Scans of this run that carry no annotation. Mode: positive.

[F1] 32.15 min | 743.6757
667.665	724
674.351	137
675.410	68
685.646	999
724.781	37
725.668	118
726.526	32

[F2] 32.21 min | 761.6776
495.378	30
666.828	69
667.681	257
684.691	71
685.664	404
702.679	205
703.649	999
743.510	127

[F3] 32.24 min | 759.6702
665.618	293
683.616	412
701.627	999

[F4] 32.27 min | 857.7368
111.116	32
151.075	119
165.091	999
175.075	264
177.091	136
179.106	423
189.091	93
191.106	57
203.106	38
205.122	72
217.122	44
219.138	73
325.143	35
415.356	34
441.372	556
443.388	154
591.440	112

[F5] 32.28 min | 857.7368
415.368	40
417.417	30
429.428	36
441.355	999
442.008	40
443.402	192
591.458	871
593.476	134
839.954	77

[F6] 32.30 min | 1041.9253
90.017	57
95.085	63
107.928	48
181.025	54
189.103	118
355.295	97
384.325	999
401.352	780
523.355	58
603.834	52
614.535	61
616.974	64
628.591	172
629.588	101
638.503	76
665.598	163
669.555	54
771.786	54
834.797	121
835.788	160
856.316	65
937.859	56
985.544	60
1023.875	121

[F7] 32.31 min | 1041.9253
665.018	31
665.632	396
683.577	206
835.814	33
947.872	153
965.863	435
983.862	999
1023.968	96
1024.765	48

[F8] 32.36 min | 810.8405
809.855	7
810.334	5
810.407	6
810.473	7
810.542	7
810.841	999
811.138	6
811.202	6
811.276	6

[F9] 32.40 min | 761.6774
666.749	68
667.678	275
684.774	94
685.637	397
702.692	221
703.641	999
704.409	32
743.634	98

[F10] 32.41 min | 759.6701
121.100	40
173.832	38
180.188	35
184.073	62
384.325	999
401.352	812
411.455	36
500.425	36
518.439	39
665.598	273
723.481	46

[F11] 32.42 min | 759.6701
665.641	299
683.634	383
701.675	999

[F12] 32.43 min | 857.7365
151.075	130
165.091	999
175.075	295
177.091	137
179.106	421
189.091	86
191.107	63
203.106	44
205.122	70
217.122	45
219.137	68
245.153	33
325.142	37
415.356	33
441.372	510
443.387	153
591.439	123

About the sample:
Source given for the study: soil microbial community
Acquired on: LTQ Orbitrap Velos Pro
Time: 180 min after wet-up
Material: arid grassland soil
Treatment: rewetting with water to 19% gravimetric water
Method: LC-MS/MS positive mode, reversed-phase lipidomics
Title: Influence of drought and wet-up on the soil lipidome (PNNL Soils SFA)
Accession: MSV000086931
